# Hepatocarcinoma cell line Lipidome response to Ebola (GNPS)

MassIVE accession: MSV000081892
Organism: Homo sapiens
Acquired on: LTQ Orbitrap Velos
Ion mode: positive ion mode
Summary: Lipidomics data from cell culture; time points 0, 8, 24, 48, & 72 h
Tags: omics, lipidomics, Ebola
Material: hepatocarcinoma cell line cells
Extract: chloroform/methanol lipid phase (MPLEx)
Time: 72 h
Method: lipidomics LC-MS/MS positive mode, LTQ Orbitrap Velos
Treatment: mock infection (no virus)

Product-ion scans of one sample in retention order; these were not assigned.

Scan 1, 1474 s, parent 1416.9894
[569.2695, 29] [575.4686, 51] [819.4423, 30] [823.5659, 53] [824.4524, 35] [825.5670, 46] [843.6003, 42] [847.5471, 50] [851.5867, 41] [852.6355, 52] [869.6191, 32] [871.6301, 50] [1395.9686, 100] [1398.0393, 29]

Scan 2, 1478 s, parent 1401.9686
[548.4464, 59] [565.2501, 37] [573.5551, 66] [575.6029, 46] [576.8601, 95] [579.7490, 58] [603.7542, 56] [822.9115, 49] [824.6274, 94] [825.7272, 100] [826.5331, 41] [827.4576, 40] [837.4413, 43] [1384.1736, 52]

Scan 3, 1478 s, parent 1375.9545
[548.7249, 37] [566.3256, 33] [712.5212, 29] [807.8739, 39] [809.3499, 28] [821.6039, 48] [1077.1458, 50] [1105.9331, 39] [1147.2659, 36] [1316.2828, 39] [1357.5887, 74] [1358.2007, 100] [1359.1490, 33] [1374.2728, 48]

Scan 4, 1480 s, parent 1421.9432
[95.0854, 5] [109.1012, 3] [121.1012, 4] [135.1170, 4] [176.9925, 4] [195.0029, 4] [237.2215, 5] [256.9589, 12] [265.2527, 3] [274.9696, 100] [547.4724, 13] [573.4879, 33] [575.5037, 33] [601.5195, 12]

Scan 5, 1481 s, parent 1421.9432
[547.5248, 12] [573.5602, 32] [575.5681, 32] [601.5933, 13] [821.5659, 34] [829.5529, 5] [831.5918, 5] [847.6130, 100] [849.5640, 98] [875.5918, 40]

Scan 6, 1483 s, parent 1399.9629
[565.3997, 49] [575.6528, 61] [807.5393, 64] [821.6339, 47] [822.6963, 58] [823.6443, 91] [824.6539, 51] [835.6439, 43] [847.7068, 56] [849.5341, 47] [850.5900, 57] [851.6600, 100] [852.7969, 66] [853.6245, 51]

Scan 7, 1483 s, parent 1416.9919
[802.4597, 29] [839.7008, 43] [841.7413, 38] [851.6438, 100] [852.5140, 35] [853.6245, 40] [869.5577, 53] [1035.9943, 28] [1261.0494, 29] [1329.1980, 62] [1359.9774, 27] [1373.2321, 33] [1398.3064, 43] [1399.2612, 91]

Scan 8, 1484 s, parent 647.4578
[147.1171, 1] [189.1642, 1] [291.1148, 1] [347.1778, 5] [348.1811, 1] [385.2302, 2] [403.2407, 1] [441.2926, 13] [442.2956, 3] [591.3972, 3] [592.4010, 1] [647.4594, 100]

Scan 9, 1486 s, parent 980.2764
[149.0450, 96] [221.0845, 99] [225.0433, 69] [239.0950, 35] [281.0513, 100] [285.0101, 39] [299.0620, 93] [300.0623, 38] [341.0174, 69] [342.0183, 43] [355.0705, 87] [356.0706, 53] [359.0288, 72] [415.0372, 35]

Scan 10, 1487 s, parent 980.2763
[149.0449, 79] [221.0844, 97] [225.0430, 63] [239.0951, 38] [281.0513, 100] [285.0100, 41] [299.0619, 92] [341.0179, 93] [344.9765, 25] [355.0703, 97] [359.0287, 88] [400.9829, 14] [415.0370, 49] [429.0885, 26]

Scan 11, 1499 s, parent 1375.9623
[549.6016, 94] [577.6919, 73] [747.5566, 46] [796.6042, 74] [797.6089, 75] [798.5396, 68] [823.7333, 41] [824.8146, 45] [825.7797, 67] [853.6920, 100] [854.5560, 64] [1357.5895, 86] [1358.2478, 77] [1358.8906, 40]

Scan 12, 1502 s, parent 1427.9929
[575.5699, 18] [576.6025, 26] [577.5732, 25] [578.5645, 15] [823.5605, 18] [835.6261, 7] [849.5698, 36] [850.5961, 87] [851.6027, 100] [852.5946, 67] [853.6650, 21] [878.7397, 8] [879.6174, 11] [880.6805, 8]

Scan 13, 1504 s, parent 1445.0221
[575.6129, 20] [598.2499, 11] [823.6935, 12] [825.5228, 11] [843.5919, 13] [847.5785, 19] [849.6832, 11] [851.6870, 24] [852.7277, 25] [853.5692, 46] [871.5299, 100] [899.6825, 17] [1424.2026, 19] [1425.5555, 12]

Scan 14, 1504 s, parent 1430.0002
[565.2526, 44] [576.5215, 41] [601.7521, 26] [603.6372, 37] [835.5643, 36] [837.6415, 55] [850.6820, 38] [851.6162, 41] [852.6923, 99] [853.6809, 92] [854.6613, 100] [867.5834, 29] [1329.2294, 27] [1412.2687, 53]

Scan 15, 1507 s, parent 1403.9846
[575.6263, 77] [576.6484, 89] [577.4853, 68] [579.7222, 47] [808.7490, 93] [822.9321, 50] [838.7050, 48] [867.4773, 53] [1119.2679, 49] [1147.2249, 62] [1289.6057, 47] [1346.4213, 51] [1381.9240, 56] [1386.5024, 100]

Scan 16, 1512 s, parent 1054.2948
[149.0448, 86] [221.0844, 98] [225.0432, 67] [239.0951, 41] [281.0513, 91] [282.0515, 31] [285.0099, 51] [299.0618, 79] [341.0177, 57] [355.0703, 100] [356.0709, 56] [359.0287, 60] [360.0293, 28] [415.0373, 29]

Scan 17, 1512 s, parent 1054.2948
[149.0450, 60] [221.0846, 79] [225.0432, 54] [239.0953, 31] [266.9993, 14] [281.0515, 77] [285.0101, 40] [299.0621, 68] [341.0179, 59] [344.9769, 17] [355.0705, 100] [359.0289, 52] [400.9848, 18] [415.0372, 37]

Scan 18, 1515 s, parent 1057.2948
[149.0449, 100] [221.0845, 94] [222.0845, 30] [225.0435, 65] [239.0945, 37] [281.0515, 73] [285.0102, 45] [299.0621, 62] [300.0630, 41] [341.0174, 41] [355.0710, 78] [356.0699, 59] [357.0664, 42] [359.0278, 40]

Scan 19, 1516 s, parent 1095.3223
[491.5984, 11] [965.8456, 11] [992.7760, 12] [1007.9937, 11] [1010.6978, 28] [1032.9607, 13] [1035.0994, 36] [1035.9417, 28] [1037.0963, 11] [1038.0094, 13] [1059.1674, 21] [1076.0148, 24] [1077.2152, 100] [1078.0665, 61]

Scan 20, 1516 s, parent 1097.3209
[771.6919, 8] [865.8392, 15] [867.6259, 11] [911.2744, 10] [965.3134, 11] [1020.3272, 9] [1037.1230, 20] [1037.8127, 13] [1038.7151, 9] [1040.9985, 9] [1061.0916, 9] [1075.1232, 13] [1078.9515, 100] [1080.0238, 57]

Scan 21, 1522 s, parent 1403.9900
[550.5920, 21] [551.6199, 24] [578.6449, 21] [579.7015, 22] [823.7671, 35] [824.7357, 48] [825.6074, 83] [826.6877, 49] [827.6603, 22] [851.5989, 19] [852.7266, 51] [853.6337, 100] [854.6375, 61] [855.7778, 38]

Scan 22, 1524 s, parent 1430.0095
[575.6785, 23] [576.5372, 20] [577.5846, 24] [578.6246, 29] [579.6990, 20] [603.7089, 15] [825.6123, 17] [849.6357, 27] [850.6290, 44] [851.6046, 100] [852.5903, 97] [853.6271, 89] [854.6809, 34] [879.7854, 14]

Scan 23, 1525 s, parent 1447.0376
[849.6370, 52] [850.5696, 61] [851.7478, 19] [852.6647, 17] [853.7280, 71] [854.6522, 43] [871.6472, 100] [872.6633, 75] [873.6256, 18] [878.7015, 18] [879.6473, 17] [899.7643, 27] [1188.9817, 18] [1426.3806, 25]

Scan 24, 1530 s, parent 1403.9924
[550.5822, 42] [578.6259, 33] [579.6755, 44] [824.7817, 80] [825.7855, 100] [826.6180, 74] [827.5361, 23] [852.6560, 62] [853.6533, 87] [854.7222, 83] [855.7317, 28] [1343.2794, 27] [1344.3944, 40] [1386.1764, 27]

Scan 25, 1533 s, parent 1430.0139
[575.7175, 35] [576.6013, 21] [577.6996, 47] [578.5647, 27] [579.5859, 34] [835.4194, 75] [849.5017, 42] [850.5286, 46] [851.5767, 96] [852.5023, 100] [853.4983, 56] [854.6578, 59] [867.5830, 37] [1430.0181, 89]

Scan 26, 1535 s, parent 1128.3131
[149.0450, 95] [221.0846, 100] [225.0433, 83] [239.0955, 45] [281.0512, 91] [285.0099, 67] [299.0620, 83] [341.0185, 72] [342.0194, 31] [355.0708, 94] [356.0708, 42] [359.0291, 82] [360.0285, 34] [415.0381, 27]

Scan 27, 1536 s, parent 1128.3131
[149.0450, 78] [221.0845, 93] [225.0432, 69] [239.0951, 38] [266.9990, 21] [281.0513, 75] [285.0098, 51] [299.0620, 79] [341.0179, 80] [344.9767, 20] [355.0703, 100] [359.0288, 77] [400.9851, 24] [415.0368, 30]

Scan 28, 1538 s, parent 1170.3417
[675.4388, 30] [698.9095, 31] [720.5042, 32] [837.8427, 47] [994.0015, 37] [1017.5959, 65] [1071.7596, 29] [1108.8353, 37] [1111.1323, 39] [1113.7853, 31] [1114.7640, 100] [1115.8979, 74] [1153.0908, 67] [1153.9370, 97]

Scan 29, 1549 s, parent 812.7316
[513.5308, 9] [539.5978, 46] [540.4832, 2] [541.5257, 100] [547.5641, 3] [549.5352, 17] [567.5507, 6] [794.9766, 2] [795.7923, 8]

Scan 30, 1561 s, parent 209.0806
[149.0415, 100] [167.0549, 47] [182.2223, 6] [191.0733, 75]

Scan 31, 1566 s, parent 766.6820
[466.4556, 11] [467.4027, 12] [492.5257, 14] [493.4835, 50] [494.4601, 97] [495.4417, 96] [519.4554, 14] [520.4983, 49] [521.5002, 81] [522.4917, 95] [523.4888, 100] [548.5967, 25] [549.5294, 32] [749.6836, 77]

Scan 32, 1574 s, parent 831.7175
[521.5472, 4] [536.4356, 3] [548.5407, 3] [549.6114, 3] [559.5876, 4] [574.5782, 4] [575.5873, 8] [577.5889, 4] [771.5043, 4] [773.5993, 4] [796.7648, 3] [813.6735, 8] [814.7969, 17] [831.7297, 100]

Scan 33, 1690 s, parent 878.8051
[550.6270, 4] [576.9868, 6] [577.9647, 55] [578.7628, 100] [579.5819, 35] [603.7476, 17] [604.6837, 48] [605.6183, 26] [606.6487, 5] [607.6422, 2] [860.9406, 14] [861.9180, 13]

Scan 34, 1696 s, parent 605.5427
[135.1349, 13] [149.1778, 11] [151.1694, 8] [247.3032, 25] [248.2944, 21] [265.3052, 100] [266.3002, 79] [267.3053, 9] [293.3334, 7] [321.3398, 17] [322.3482, 17] [339.3355, 23] [340.3446, 28] [530.5954, 24]

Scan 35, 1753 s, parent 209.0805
[149.0246, 100] [167.0783, 55] [191.0579, 98]

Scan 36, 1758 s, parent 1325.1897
[673.7142, 89] [675.0496, 55] [890.5682, 25] [947.0990, 34] [990.9702, 100] [1195.2216, 38] [1264.5612, 54] [1265.2903, 42] [1266.9949, 42] [1285.0730, 24] [1295.1775, 72] [1306.4442, 31] [1307.3330, 58] [1308.7157, 33]

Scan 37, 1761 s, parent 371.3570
[161.1582, 37] [190.1533, 37] [204.1946, 42] [216.1691, 46] [230.1995, 36] [234.2287, 44] [243.2295, 38] [244.2247, 100] [245.2002, 39] [258.2625, 62] [259.2625, 48] [260.2573, 65] [274.2582, 48] [288.3046, 52]

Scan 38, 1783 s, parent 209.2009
[139.1203, 3] [148.9865, 100] [153.1664, 3] [167.0153, 52] [182.1841, 6] [190.9839, 85]

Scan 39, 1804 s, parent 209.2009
[149.0161, 100] [167.0380, 50] [191.0442, 81]

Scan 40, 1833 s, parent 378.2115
[101.1368, 14] [115.1461, 21] [123.1388, 12] [142.1723, 12] [157.1302, 12] [248.2155, 12] [293.3537, 12] [318.0779, 41] [319.1627, 10] [334.2605, 11] [342.1706, 14] [359.3564, 18] [360.3075, 100] [361.2513, 52]

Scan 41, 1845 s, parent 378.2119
[99.1090, 19] [113.0868, 21] [115.0093, 21] [123.1277, 12] [141.0928, 15] [157.1116, 15] [290.3053, 16] [318.1590, 30] [334.1571, 12] [342.0928, 13] [343.2336, 17] [359.3287, 18] [360.2517, 100] [361.2539, 76]

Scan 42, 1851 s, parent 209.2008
[139.1008, 2] [149.0119, 100] [167.0442, 42] [191.0205, 83]

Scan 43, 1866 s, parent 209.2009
[139.1155, 5] [149.0630, 100] [167.0851, 56] [168.0417, 2] [182.2100, 6] [191.0380, 97]

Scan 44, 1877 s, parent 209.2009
[139.1346, 2] [149.0296, 100] [167.0254, 51] [182.1562, 7] [191.0326, 91]

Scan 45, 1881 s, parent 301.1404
[109.0285, 8] [137.0594, 13] [143.0131, 10] [150.8268, 10] [189.1314, 17] [201.0662, 17] [241.2009, 44] [245.1158, 43] [255.2178, 20] [259.2793, 22] [273.2845, 11] [282.3170, 15] [283.2495, 100] [284.3034, 21]

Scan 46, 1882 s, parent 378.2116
[99.0434, 6] [115.0759, 8] [123.0801, 9] [235.0644, 9] [236.0666, 10] [261.0432, 37] [262.0470, 57] [279.0542, 53] [280.0573, 100] [297.0655, 8] [298.0660, 7] [318.0142, 7] [360.2560, 9] [360.2960, 7]

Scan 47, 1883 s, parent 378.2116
[99.1301, 16] [111.1485, 20] [113.0558, 19] [123.1555, 13] [137.1369, 17] [195.1545, 11] [248.2468, 22] [262.1342, 19] [318.3294, 29] [334.2116, 13] [343.2330, 21] [359.3649, 19] [360.3461, 100] [361.3524, 73]

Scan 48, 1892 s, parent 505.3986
[387.2164, 8] [417.2889, 22] [420.0124, 10] [421.0688, 9] [431.2658, 12] [445.1407, 43] [447.1919, 21] [459.4099, 9] [461.2595, 8] [463.3623, 9] [469.3596, 21] [487.3228, 100] [488.3141, 37] [496.9244, 15]

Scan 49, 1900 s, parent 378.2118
[115.0969, 11] [123.0770, 14] [141.1223, 10] [142.1060, 12] [156.9216, 10] [192.1013, 9] [231.0848, 10] [248.1927, 13] [293.1830, 16] [318.1863, 24] [319.1288, 9] [343.2452, 12] [360.3548, 100] [361.2815, 47]

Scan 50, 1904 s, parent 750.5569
[494.3141, 11] [603.4777, 10] [620.4424, 12] [665.3716, 29] [668.6517, 10] [689.6113, 11] [690.4133, 32] [691.3904, 14] [692.4408, 25] [715.3853, 19] [731.6503, 21] [732.6125, 52] [733.5140, 29] [750.5636, 100]

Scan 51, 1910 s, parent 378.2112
[91.0529, 8] [97.0645, 10] [123.0799, 9] [235.0637, 28] [236.0676, 29] [261.0437, 34] [262.0472, 72] [279.0541, 65] [280.0576, 100] [297.0649, 9] [298.0672, 12] [319.1875, 10] [360.1440, 7] [360.2592, 9]

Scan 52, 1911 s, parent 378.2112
[97.1225, 34] [99.0468, 46] [262.0837, 22] [290.1977, 19] [293.0552, 20] [318.0761, 55] [320.3696, 20] [334.1325, 38] [337.1637, 17] [342.2723, 21] [343.2204, 23] [359.3746, 25] [360.3009, 100] [361.1788, 95]

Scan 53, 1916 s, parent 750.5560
[603.4863, 19] [620.3324, 30] [663.4714, 17] [665.2701, 40] [676.4588, 18] [689.8150, 25] [690.5317, 70] [691.6776, 17] [692.4517, 30] [705.7737, 16] [714.4901, 29] [715.2876, 17] [732.5240, 100] [733.5367, 32]

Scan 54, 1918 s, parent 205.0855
[122.9837, 13] [147.0032, 32] [159.1174, 37] [163.1126, 23] [163.9692, 21] [177.0908, 22] [177.1273, 15] [205.0862, 100]

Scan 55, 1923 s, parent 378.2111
[97.1085, 24] [99.1199, 19] [115.1248, 23] [157.1031, 21] [248.2472, 27] [264.2207, 14] [293.0257, 14] [318.1802, 39] [342.2521, 20] [343.2422, 21] [347.8900, 13] [359.3256, 16] [360.2453, 100] [361.2182, 63]

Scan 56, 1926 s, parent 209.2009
[139.1223, 3] [149.0178, 100] [167.0209, 52] [191.0348, 83]

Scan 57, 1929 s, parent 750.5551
[494.4642, 21] [618.4835, 22] [620.4492, 33] [663.4651, 29] [665.2853, 51] [690.5448, 78] [692.5722, 39] [704.5349, 23] [706.7198, 28] [714.5024, 22] [715.5314, 21] [731.8820, 32] [732.7727, 100] [733.7302, 39]

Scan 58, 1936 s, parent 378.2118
[99.0853, 28] [101.1240, 14] [113.0615, 22] [115.1449, 30] [123.1559, 25] [157.1226, 22] [195.1785, 11] [248.1416, 22] [318.0265, 38] [320.2046, 37] [334.1859, 19] [343.2122, 18] [360.2098, 100] [361.2328, 51]

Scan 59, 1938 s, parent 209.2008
[139.1849, 4] [149.0425, 100] [167.0424, 59] [190.9715, 97]

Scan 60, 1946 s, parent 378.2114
[97.0644, 8] [114.0841, 7] [235.0634, 11] [236.0674, 21] [261.0434, 42] [262.0469, 79] [276.0151, 7] [279.0538, 66] [280.0572, 100] [297.0630, 11] [298.0663, 15] [318.0244, 8] [318.2097, 7] [350.4139, 8]

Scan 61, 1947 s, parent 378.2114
[111.1352, 12] [113.0734, 16] [115.0411, 22] [123.1323, 14] [195.2359, 12] [248.1407, 30] [290.1929, 14] [293.1771, 11] [318.0695, 37] [342.1114, 13] [343.2423, 24] [359.2355, 10] [360.2575, 100] [361.2132, 57]

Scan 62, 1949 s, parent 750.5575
[494.4748, 19] [620.4142, 20] [626.7278, 18] [652.7000, 16] [662.4316, 16] [665.4007, 34] [687.5837, 18] [689.7439, 31] [690.5558, 35] [692.4631, 27] [706.3903, 28] [714.4003, 23] [732.0183, 30] [732.8852, 100]

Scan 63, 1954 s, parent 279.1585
[149.0233, 100] [279.1548, 14]

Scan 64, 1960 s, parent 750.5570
[494.5123, 17] [620.5140, 32] [632.5048, 18] [657.1521, 14] [663.6982, 22] [665.3266, 45] [687.2394, 16] [689.9436, 31] [690.8483, 47] [692.3315, 49] [706.9956, 13] [714.7613, 19] [732.7104, 100] [733.6324, 25]

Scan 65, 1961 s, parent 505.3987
[375.1864, 12] [403.2997, 9] [417.2051, 8] [420.0730, 8] [431.4081, 8] [443.2836, 12] [445.2668, 35] [447.2044, 28] [459.2850, 9] [461.2741, 9] [469.0592, 15] [487.2664, 100] [488.4220, 36] [496.8880, 9]

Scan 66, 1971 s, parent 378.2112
[115.0749, 7] [183.9262, 7] [217.1890, 7] [233.9195, 7] [235.0643, 21] [236.0674, 40] [261.0436, 42] [262.0468, 69] [279.0541, 44] [280.0574, 100] [298.0680, 14] [302.3044, 6] [304.2058, 7] [360.2637, 14]

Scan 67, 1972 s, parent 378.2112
[99.1046, 28] [111.1365, 18] [115.0868, 25] [123.1408, 15] [157.1201, 18] [290.2598, 15] [318.1937, 32] [319.2232, 17] [320.2427, 24] [334.2003, 17] [342.0108, 21] [343.2250, 16] [360.2775, 100] [361.2608, 68]

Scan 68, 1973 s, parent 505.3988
[375.2311, 8] [405.3023, 6] [417.2967, 11] [420.1656, 11] [431.3326, 7] [443.4402, 7] [445.1365, 42] [447.2019, 24] [459.3412, 12] [461.2762, 14] [469.3247, 12] [487.2813, 100] [488.2388, 39] [497.0468, 11]

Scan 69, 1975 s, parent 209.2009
[148.9954, 100] [166.1840, 4] [167.0582, 57] [191.0224, 92]

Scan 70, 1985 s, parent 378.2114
[99.1244, 31] [111.1302, 25] [115.1334, 31] [123.0687, 23] [261.2802, 21] [279.3373, 22] [318.2076, 46] [319.2588, 24] [320.2244, 20] [342.3136, 32] [343.2272, 20] [359.7122, 53] [360.3546, 100] [361.2249, 81]

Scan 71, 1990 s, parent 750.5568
[591.6671, 22] [620.6147, 20] [662.6303, 24] [663.5917, 22] [665.2758, 42] [689.7628, 22] [690.5710, 70] [691.9819, 20] [692.7416, 52] [705.8072, 21] [715.5253, 24] [731.7787, 31] [732.8044, 100] [733.8635, 21]

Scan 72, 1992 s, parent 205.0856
[118.9078, 11] [147.0025, 35] [156.1866, 12] [159.1169, 34] [163.0750, 11] [163.1121, 33] [163.9676, 30] [177.1285, 13] [181.8642, 12] [187.1118, 17] [205.0858, 100]

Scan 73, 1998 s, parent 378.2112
[97.1239, 21] [99.1163, 24] [101.0737, 14] [113.1119, 14] [115.1217, 18] [141.1120, 21] [157.0219, 15] [318.1051, 27] [319.3129, 17] [320.2281, 13] [336.1145, 13] [359.4079, 27] [360.2634, 100] [361.0821, 61]

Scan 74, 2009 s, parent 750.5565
[494.4832, 21] [508.3961, 17] [609.8302, 16] [620.5190, 22] [661.6946, 17] [662.6577, 16] [665.0022, 23] [689.8489, 31] [690.6487, 52] [691.5460, 20] [692.3356, 32] [731.7155, 26] [732.6404, 100] [733.5555, 30]

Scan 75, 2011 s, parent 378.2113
[97.1154, 13] [113.1147, 21] [115.0849, 22] [123.1295, 16] [157.1384, 13] [262.1846, 12] [290.2524, 12] [293.1710, 26] [318.1039, 39] [320.1193, 23] [342.2998, 14] [359.3389, 16] [360.3160, 100] [361.2235, 57]

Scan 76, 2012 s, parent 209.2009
[139.1546, 2] [148.9917, 100] [166.9917, 43] [167.9367, 2] [182.2228, 5] [191.0178, 84]

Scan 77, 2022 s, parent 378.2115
[115.0750, 7] [123.0801, 9] [235.0643, 21] [236.0673, 30] [242.7239, 6] [253.0733, 8] [261.0435, 43] [262.0467, 68] [279.0537, 58] [280.0572, 100] [298.0687, 15] [318.2098, 11] [359.2963, 5] [360.2603, 11]

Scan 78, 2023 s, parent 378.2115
[97.1283, 26] [99.1350, 21] [111.1525, 16] [113.1047, 31] [115.1488, 29] [123.1233, 18] [248.2060, 21] [262.2039, 16] [318.2246, 46] [320.1766, 24] [334.1955, 16] [342.6568, 23] [360.2743, 100] [361.1784, 52]

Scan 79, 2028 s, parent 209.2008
[139.1789, 3] [149.0085, 100] [166.9716, 50] [190.9731, 80]

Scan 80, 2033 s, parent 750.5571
[493.4814, 16] [620.4252, 30] [626.6895, 15] [652.7001, 15] [665.3472, 60] [689.7553, 30] [690.5358, 54] [692.3768, 27] [704.1989, 21] [706.6555, 16] [715.6580, 30] [731.9432, 39] [732.6952, 100] [733.6714, 36]

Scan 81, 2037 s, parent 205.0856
[103.0125, 10] [135.0794, 9] [147.0027, 23] [159.1170, 21] [163.1111, 17] [163.9668, 23] [205.0864, 100]

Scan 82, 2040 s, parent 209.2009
[139.1164, 3] [148.9804, 100] [167.0044, 63] [182.2026, 10] [191.0689, 77]
